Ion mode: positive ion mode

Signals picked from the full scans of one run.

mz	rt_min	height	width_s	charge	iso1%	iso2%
574.550	16.91	2.3e1	4	-	-	-
496.482	16.91	1.8e1	6	-	-	-
539.539	16.91	1.8e1	6	-	-	-
594.594	16.92	6.0e1	7	-	-	-
610.626	16.92	3.9e1	7	-	-	-
590.559	16.92	3.6e1	6	-	-	-
577.558	16.92	3.1e1	7	-	-	-
638.655	16.92	2.8e1	3	-	-	-
623.621	16.92	2.2e1	4	-	-	-
477.425	16.92	1.3e1	5	-	-	-
563.525	16.93	2.4e1	6	-	-	-
507.470	16.93	2.3e1	5	-	-	-
617.570	16.93	2.2e1	5	-	-	-
525.525	16.93	2.2e1	4	-	-	-
518.456	16.93	1.5e1	5	-	-	-
703.686	16.93	1.1e1	5	-	-	-
560.509	16.94	3.3e1	8	-	-	-
630.601	16.94	2.6e1	4	-	-	-
535.497	16.94	2.0e1	4	-	-	-
694.707	16.94	2.0e1	4	-	-	-
667.676	16.94	1.6e1	4	-	-	-
567.571	16.95	2.8e1	4	-	-	-
551.537	16.95	2.1e1	12	-	-	-
569.579	16.95	1.7e1	10	-	-	-
693.698	16.95	1.2e1	4	-	-	-
671.618	16.95	1.1e1	6	-	-	-
146.982	16.96	3.5e1	20	-	-	-
182.191	16.96	2.5e1	4	-	-	-
251.185	16.97	5.8e1	4	-	-	-
663.658	16.97	2.3e1	5	-	-	-
559.494	16.97	1.7e1	5	-	-	-
584.616	16.97	1.3e1	4	-	-	-
268.270	16.98	4.2e1	5	-	-	-
541.445	16.98	1.5e1	5	-	-	-
384.355	16.99	4.4e1	4	-	-	-
312.184	16.99	3.3e1	3	-	-	-
198.184	16.99	2.0e1	4	-	-	-
555.465	16.99	1.2e1	6	-	-	-
390.304	17.00	4.3e1	4	-	-	-
352.326	17.00	2.1e1	6	-	-	-
296.298	17.00	1.6e1	4	-	-	-
684.642	17.00	1.6e1	5	-	-	-
109.102	17.00	1.3e1	4	-	-	-
379.372	17.00	1.3e1	4	-	-	-
376.328	17.01	5.8e1	4	-	-	-
304.314	17.01	2.6e1	4	-	-	-
650.661	17.01	5.3e1	10	-	-	-
254.253	17.01	4.7e1	5	-	-	-
534.502	17.01	2.2e1	3	-	-	-
175.152	17.02	3.7e1	3	-	-	-
564.542	17.02	3.7e1	3	-	-	-
571.481	17.02	1.7e1	4	-	-	-
413.274	17.04	5.4e1	5	-	-	-
648.643	17.04	4.8e1	2	-	-	-
542.571	17.04	1.4e1	4	-	-	-
637.650	17.05	2.8e1	5	-	-	-
652.660	17.06	3.4e1	5	-	-	-
624.642	17.06	3.0e1	6	-	-	-
510.510	17.06	2.7e1	4	-	-	-
710.672	17.06	1.9e1	4	-	-	-
566.573	17.06	5.1e1	7	-	-	-
602.566	17.06	4.6e1	6	-	-	-
662.662	17.06	4.3e1	8	-	-	-
637.635	17.06	3.1e1	8	-	-	-
638.666	17.06	3.0e1	3	-	-	-
512.525	17.06	2.8e1	5	-	-	-
589.556	17.06	2.5e1	4	-	-	-
561.524	17.06	2.5e1	5	-	-	-
539.544	17.06	2.4e1	6	-	-	-
728.686	17.06	1.9e1	9	-	-	-
646.628	17.07	4.1e1	5	-	-	-
630.605	17.07	4.0e1	4	-	-	-
158.967	17.07	2.4e1	4	-	-	-
498.500	17.07	1.7e1	4	-	-	-
529.438	17.07	1.7e1	6	-	-	-
744.726	17.07	1.1e1	5	-	-	-
636.646	17.08	5.4e1	4	-	-	-
182.196	17.08	3.9e1	10	-	-	-
540.556	17.08	3.9e1	5	-	-	-
526.532	17.08	3.2e1	10	-	-	-
494.461	17.08	1.9e1	3	-	-	-
514.538	17.08	1.6e1	4	-	-	-
259.160	17.08	1.3e1	6	-	-	-
368.396	17.09	3.5e1	3	-	-	-
605.594	17.09	3.2e1	6	-	-	-
546.508	17.09	2.6e1	6	-	-	-
670.630	17.09	2.1e1	6	-	-	-
149.027	17.09	1.5e1	4	-	-	-
355.293	17.09	1.4e1	5	-	-	-
590.566	17.10	6.1e1	6	-	-	-
588.542	17.10	4.1e1	8	-	-	-
551.525	17.10	2.7e1	7	-	-	-
572.511	17.10	2.7e1	5	-	-	-
734.762	17.10	1.6e1	5	-	-	-
569.469	17.10	1.1e1	7	-	-	-
580.580	17.11	6.2e1	8	-	-	-
582.594	17.11	6.0e1	5	-	-	-
610.617	17.11	5.0e1	3	-	-	-
102.130	17.11	5.0e1	26	-	-	-
553.534	17.11	3.4e1	5	-	-	-
667.709	17.11	1.7e1	6	-	-	-
555.445	17.11	1.7e1	4	-	-	-
604.586	17.12	5.7e1	5	-	-	-
565.545	17.12	4.1e1	9	-	-	-
736.544	17.12	3.1e1	6	-	-	-
603.556	17.12	3.0e1	6	-	-	-
521.484	17.12	2.3e1	3	-	-	-
691.688	17.12	2.2e1	5	-	-	-
492.455	17.12	1.9e1	4	-	-	-
664.677	17.12	5.0e1	3	-	-	-
538.534	17.12	4.6e1	8	-	-	-
631.592	17.12	3.1e1	4	-	-	-
570.471	17.12	2.3e1	4	-	-	-
584.617	17.12	2.2e1	5	-	-	-
660.644	17.13	4.8e1	4	-	-	-
638.643	17.13	4.7e1	3	-	-	-
630.593	17.13	4.3e1	7	-	-	-
716.690	17.13	2.9e1	5	-	-	-
103.959	17.13	2.9e1	5	-	-	-
559.488	17.13	2.3e1	9	-	-	-
622.636	17.14	5.7e1	5	1	56	-
747.525	17.14	2.9e1	4	-	-	-
533.478	17.14	2.7e1	4	-	-	-
699.223	17.14	1.7e1	4	-	-	-
501.405	17.14	1.5e1	7	-	-	-
554.559	17.15	4.9e1	5	-	-	-
564.541	17.15	4.5e1	4	-	-	-
678.678	17.15	3.7e1	5	-	-	-
557.481	17.15	2.3e1	5	-	-	-
112.088	17.15	1.9e1	5	-	-	-
625.673	17.15	1.8e1	5	-	-	-
650.643	17.16	5.6e1	5	-	-	-
573.524	17.16	2.8e1	4	-	-	-
523.503	17.16	2.6e1	3	-	-	-
696.646	17.16	2.5e1	6	-	-	-
496.477	17.16	2.3e1	4	-	-	-
505.446	17.16	1.9e1	5	-	-	-
744.761	17.16	1.6e1	3	-	-	-
331.208	17.16	1.1e1	4	-	-	-
582.602	17.17	5.7e1	7	-	-	-
662.672	17.17	4.5e1	6	-	-	-
524.520	17.17	4.4e1	21	-	-	-
603.569	17.17	3.1e1	5	-	-	-
587.527	17.17	2.9e1	14	-	-	-
520.483	17.17	2.9e1	4	-	-	-
687.191	17.17	1.4e1	7	-	-	-
580.589	17.17	5.9e1	3	-	-	-
634.621	17.17	5.6e1	7	-	-	-
664.664	17.17	5.5e1	3	-	-	-
568.583	17.17	5.4e1	30	-	-	-
548.517	17.17	4.6e1	6	-	-	-
593.585	17.17	4.3e1	15	-	-	-
577.547	17.17	4.1e1	5	-	-	-
602.557	17.17	4.0e1	8	-	-	-
574.524	17.17	3.7e1	5	-	-	-
601.541	17.17	3.7e1	7	-	-	-
575.525	17.17	3.5e1	6	-	-	-
619.584	17.17	3.1e1	5	-	-	-
698.222	17.17	2.8e1	9	-	-	-
565.562	17.17	2.5e1	5	-	-	-
684.631	17.17	2.4e1	3	-	-	-
618.597	17.18	6.2e1	7	-	-	-
646.626	17.18	4.9e1	8	-	-	-
644.617	17.18	4.2e1	11	-	-	-
660.630	17.18	4.1e1	3	-	-	-
621.619	17.18	4.0e1	11	-	-	-
672.645	17.18	3.8e1	5	-	-	-
702.675	17.18	3.8e1	7	-	-	-
526.534	17.18	3.3e1	5	-	-	-
553.562	17.18	2.5e1	5	-	-	-
517.446	17.18	2.1e1	6	-	-	-
703.694	17.18	1.7e1	4	-	-	-
170.096	17.18	1.5e1	6	-	-	-
588.544	17.19	4.8e1	2	-	-	-
546.497	17.19	3.0e1	9	-	-	-
498.509	17.19	2.8e1	5	-	-	-
217.108	17.19	2.3e1	6	-	-	-
406.334	17.19	2.3e1	5	-	-	-
572.511	17.19	1.9e1	5	-	-	-
102.093	17.19	1.6e1	4	-	-	-
250.176	17.19	1.3e1	4	-	-	-
578.566	17.20	5.9e1	3	-	-	-
624.641	17.20	4.8e1	12	-	-	-
674.656	17.20	4.3e1	15	-	-	-
690.695	17.20	3.7e1	4	-	-	-
563.528	17.20	3.7e1	17	-	-	-
637.646	17.20	3.5e1	8	-	-	-
730.713	17.20	2.3e1	4	-	-	-
705.698	17.20	2.3e1	5	-	-	-
494.476	17.20	2.2e1	5	-	-	-
685.222	17.20	2.1e1	3	-	-	-
671.633	17.20	1.2e1	3	-	-	-
508.481	17.21	3.0e1	2	-	-	-
519.479	17.21	2.4e1	3	-	-	-
545.487	17.21	2.4e1	7	-	-	-
529.451	17.21	2.1e1	7	-	-	-
682.632	17.21	2.1e1	6	-	-	-
700.230	17.21	1.5e1	3	-	-	-
399.318	17.22	3.8e1	8	-	-	-
687.648	17.22	2.6e1	6	-	-	-
518.469	17.22	2.1e1	6	-	-	-
722.747	17.22	1.7e1	4	-	-	-
484.496	17.22	1.3e1	5	-	-	-
475.397	17.22	1.3e1	3	-	-	-
727.661	17.22	1.3e1	5	-	-	-
633.602	17.23	3.7e1	6	-	-	-
586.540	17.23	3.5e1	4	-	-	-
684.639	17.23	3.3e1	3	-	-	-
661.637	17.23	3.2e1	3	-	-	-
573.500	17.23	2.9e1	5	-	-	-
654.595	17.23	1.9e1	5	-	-	-
667.704	17.23	1.4e1	3	-	-	-
359.238	17.23	1.3e1	5	-	-	-
604.586	17.23	6.0e1	10	1	61	-
662.654	17.23	5.1e1	9	1	65	-
540.551	17.23	4.3e1	11	-	-	-
688.678	17.23	3.0e1	10	-	-	-
226.955	17.23	2.6e1	7	-	-	-
136.025	17.23	2.6e1	19	-	-	-
129.991	17.23	2.3e1	15	-	-	-
517.442	17.23	2.3e1	4	-	-	-
746.739	17.23	1.3e1	5	-	-	-
618.585	17.24	5.2e1	8	-	-	-
590.557	17.24	4.9e1	6	-	-	-
551.531	17.24	3.3e1	12	-	-	-
443.349	17.24	3.3e1	4	-	-	-
609.612	17.24	3.1e1	4	-	-	-
112.091	17.24	2.7e1	5	-	-	-
712.681	17.24	2.3e1	7	-	-	-
583.620	17.24	2.1e1	6	-	-	-
552.553	17.25	6.0e1	5	1	52	-
580.584	17.25	5.4e1	4	-	-	-
562.535	17.25	5.2e1	12	-	-	-
549.514	17.25	3.5e1	14	-	-	-
692.693	17.25	3.0e1	5	-	-	-
659.626	17.25	3.0e1	13	-	-	-
449.392	17.25	1.3e1	5	-	-	-
554.571	17.26	5.0e1	10	-	-	-
666.685	17.26	4.2e1	8	-	-	-
631.595	17.26	2.4e1	5	-	-	-
724.667	17.26	1.9e1	4	-	-	-
146.986	17.27	4.6e1	15	-	-	-
649.635	17.27	3.9e1	11	-	-	-
672.637	17.27	3.7e1	8	-	-	-
496.489	17.27	3.4e1	5	-	-	-
657.609	17.27	2.3e1	4	-	-	-
740.722	17.27	1.8e1	5	-	-	-
648.648	17.28	6.0e1	8	-	-	-
550.538	17.28	5.9e1	4	-	-	-
636.640	17.28	5.5e1	11	-	-	-
638.645	17.28	5.2e1	7	-	-	-
553.547	17.28	3.2e1	12	-	-	-
586.532	17.28	3.0e1	12	-	-	-
512.519	17.28	2.9e1	9	-	-	-
603.560	17.28	2.7e1	3	-	-	-
716.688	17.28	2.3e1	3	-	-	-
685.621	17.28	1.8e1	6	-	-	-
728.696	17.28	1.8e1	5	-	-	-
632.608	17.28	5.8e1	19	-	-	-
579.570	17.28	4.2e1	15	-	-	-
443.335	17.28	2.7e1	5	-	-	-
399.312	17.28	2.7e1	4	-	-	-
720.733	17.28	1.8e1	4	-	-	-
491.426	17.28	1.5e1	5	-	-	-
171.150	17.28	1.2e1	7	-	-	-
217.110	17.29	3.4e1	4	-	-	-
391.301	17.29	2.4e1	7	-	-	-
419.324	17.29	2.3e1	7	-	-	-
556.572	17.29	2.2e1	7	-	-	-
631.606	17.29	1.9e1	4	-	-	-
610.629	17.30	5.7e1	8	-	-	-
574.532	17.30	4.3e1	14	-	-	-
616.580	17.30	4.2e1	5	-	-	-
623.627	17.30	4.2e1	2	-	-	-
548.517	17.30	3.7e1	5	-	-	-
640.589	17.30	2.8e1	6	-	-	-
629.564	17.30	1.7e1	5	-	-	-
575.412	17.30	1.6e1	6	-	-	-
466.440	17.30	1.6e1	5	-	-	-
748.722	17.30	1.4e1	4	-	-	-
304.972	17.30	1.1e1	4	-	-	-
578.570	17.31	6.1e1	8	-	-	-
658.631	17.31	4.3e1	11	-	-	-
690.689	17.31	3.9e1	10	-	-	-
508.478	17.31	3.1e1	4	-	-	-
487.376	17.31	3.0e1	7	-	-	-
677.665	17.31	2.7e1	5	-	-	-
675.679	17.31	2.2e1	4	-	-	-
503.431	17.31	2.1e1	4	-	-	-
229.147	17.31	1.5e1	5	-	-	-
541.429	17.31	1.4e1	5	-	-	-
561.508	17.32	3.9e1	7	-	-	-
603.572	17.32	3.0e1	3	-	-	-
518.474	17.32	2.3e1	6	-	-	-
545.490	17.32	2.1e1	3	-	-	-
618.602	17.33	5.1e1	4	-	-	-
700.680	17.33	2.6e1	10	-	-	-
550.529	17.34	5.1e1	3	-	-	-
630.596	17.34	5.0e1	5	-	-	-
676.675	17.34	4.5e1	6	-	-	-
547.513	17.34	3.1e1	5	-	-	-
339.352	17.34	3.0e1	8	-	-	-
661.639	17.34	2.7e1	5	-	-	-
136.026	17.34	2.5e1	5	-	-	-
757.743	17.34	1.2e1	5	-	-	-
536.527	17.34	4.7e1	6	-	-	-
678.685	17.34	4.1e1	8	-	-	-
581.593	17.34	3.0e1	6	-	-	-
546.493	17.34	2.9e1	11	-	-	-
585.509	17.34	2.3e1	4	-	-	-
544.482	17.34	1.9e1	15	-	-	-
536.521	17.35	4.2e1	5	-	-	-
539.531	17.35	2.9e1	5	-	-	-
102.092	17.35	2.1e1	16	-	-	-
259.152	17.35	1.5e1	6	-	-	-
596.611	17.36	5.9e1	8	-	-	-
554.559	17.36	5.6e1	15	-	-	-
704.702	17.36	3.7e1	4	-	-	-
549.510	17.36	3.5e1	10	-	-	-
689.670	17.36	2.4e1	5	-	-	-
170.100	17.36	1.4e1	6	-	-	-
646.623	17.37	5.9e1	6	-	-	-
576.543	17.37	5.8e1	8	-	-	-
540.545	17.37	4.4e1	7	-	-	-
146.980	17.37	3.7e1	3	-	-	-
651.657	17.37	3.2e1	4	-	-	-
510.502	17.37	2.8e1	5	-	-	-
665.679	17.37	2.7e1	7	-	-	-
507.464	17.37	2.5e1	7	-	-	-
669.606	17.37	1.4e1	3	-	-	-
506.478	17.38	2.0e1	4	-	-	-
675.549	17.38	1.5e1	4	-	-	-
569.480	17.38	1.3e1	5	-	-	-
182.192	17.39	3.3e1	19	-	-	-
512.507	17.39	3.1e1	4	-	-	-
339.346	17.39	2.5e1	12	-	-	-
452.411	17.39	2.0e1	4	-	-	-
465.416	17.39	1.5e1	4	-	-	-
470.450	17.39	1.3e1	4	-	-	-
352.361	17.39	5.5e1	2	-	-	-
562.536	17.39	4.7e1	5	-	-	-
548.515	17.39	4.2e1	6	-	-	-
577.549	17.39	3.2e1	6	-	-	-
534.499	17.39	3.0e1	5	-	-	-
601.533	17.39	2.7e1	3	-	-	-
496.493	17.39	2.0e1	4	-	-	-
713.656	17.39	1.3e1	8	-	-	-
650.649	17.40	5.2e1	4	-	-	-
563.537	17.40	4.2e1	9	-	-	-
226.958	17.40	3.4e1	12	-	-	-
567.566	17.40	2.7e1	2	-	-	-
103.958	17.40	2.6e1	11	-	-	-
480.457	17.40	2.3e1	5	-	-	-
720.742	17.40	2.2e1	7	-	-	-
703.677	17.40	2.0e1	4	-	-	-
681.707	17.40	1.7e1	6	-	-	-
618.598	17.41	6.1e1	4	-	-	-
616.578	17.41	4.5e1	2	-	-	-
579.558	17.41	3.3e1	4	-	-	-
688.671	17.41	3.2e1	5	-	-	-
537.521	17.41	2.7e1	5	-	-	-
545.470	17.41	2.5e1	5	-	-	-
558.492	17.41	2.5e1	7	-	-	-
105.959	17.41	1.1e1	6	-	-	-
621.605	17.42	3.5e1	6	-	-	-
512.517	17.42	3.2e1	7	-	-	-
520.473	17.42	2.8e1	9	-	-	-
413.268	17.42	2.7e1	4	-	-	-
326.344	17.42	2.5e1	2	-	-	-
495.463	17.42	1.7e1	7	-	-	-
514.526	17.42	1.6e1	4	-	-	-
623.638	17.43	3.7e1	4	-	-	-
273.176	17.43	3.7e1	5	-	-	-
574.525	17.43	3.5e1	6	-	-	-
603.561	17.43	2.9e1	5	-	-	-
443.350	17.43	2.1e1	4	-	-	-
733.702	17.43	1.3e1	5	-	-	-
538.541	17.44	5.0e1	14	-	-	-
630.592	17.44	4.8e1	6	-	-	-
600.557	17.44	3.1e1	5	-	-	-
656.623	17.44	2.9e1	10	-	-	-
531.464	17.44	2.6e1	4	-	-	-
217.108	17.44	2.5e1	10	-	-	-
480.448	17.44	1.9e1	6	-	-	-
476.410	17.44	1.2e1	4	-	-	-
650.660	17.45	6.0e1	3	-	-	-
602.567	17.45	5.5e1	10	-	-	-
537.511	17.45	2.9e1	3	-	-	-
572.517	17.45	2.9e1	9	-	-	-
519.467	17.45	2.4e1	15	-	-	-
215.135	17.45	2.0e1	5	-	-	-
501.415	17.45	1.1e1	4	-	-	-
551.536	17.45	3.0e1	3	-	-	-
732.736	17.45	2.2e1	6	-	-	-
229.140	17.45	1.6e1	5	-	-	-
689.567	17.45	1.3e1	4	-	-	-
566.566	17.46	5.9e1	8	-	-	-
539.539	17.46	2.8e1	4	-	-	-
547.501	17.46	2.8e1	3	-	-	-
700.662	17.46	2.5e1	4	-	-	-
